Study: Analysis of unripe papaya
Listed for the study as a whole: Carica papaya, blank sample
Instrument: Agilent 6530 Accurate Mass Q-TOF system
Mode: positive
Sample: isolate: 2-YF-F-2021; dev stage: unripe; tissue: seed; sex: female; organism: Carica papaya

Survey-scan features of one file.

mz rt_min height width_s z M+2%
182.978 14.17 1.3e3 2 - -
140.957 14.22 1.3e3 5 - -
151.951 14.22 1.2e3 2 - -
96.961 14.26 1.2e3 27 - -
59.050 14.26 3.2e3 33 - -
153.949 14.26 1.2e3 16 - -
129.021 14.30 1.2e3 14 - -
135.101 14.30 2.0e3 33 - -
231.169 14.31 2.9e3 6 1 -
117.091 14.32 1.4e3 22 - -
130.965 14.33 1.6e3 24 - -
256.189 14.36 2.2e3 7 - -
158.003 14.36 1.7e3 4 - -
153.949 14.39 1.2e3 7 - -
182.975 14.39 1.2e3 3 - -
151.949 14.40 1.5e3 17 - -
595.141 14.41 1.6e3 4 - -
223.986 14.42 1.8e3 3 - -
182.975 14.43 1.2e3 1 - -
140.953 14.45 1.6e3 24 - -
223.989 14.45 1.4e3 2 - -
117.090 14.46 1.3e3 10 - -
182.973 14.48 1.2e3 2 - -
151.949 14.50 1.5e3 12 - -
157.083 14.50 1.5e3 17 - -
182.970 14.51 1.3e3 2 - -
266.064 14.51 1.2e3 2 - -
420.246 14.54 2.2e3 10 - -
418.399 14.55 2.0e3 2 - -
143.000 14.62 2.5e3 103 - -
128.024 14.65 1.3e3 11 - -
149.043 14.67 1.3e3 23 - -
300.197 14.68 1.3e3 5 - -
158.001 14.70 1.8e3 75 - -
151.948 14.73 1.5e3 36 - -
182.975 14.75 1.2e3 2 - -
167.070 14.75 1.3e3 1 - -
272.184 14.76 1.7e3 5 - -
176.048 14.77 2.2e3 4 2 -
419.247 14.77 1.2e3 3 - -
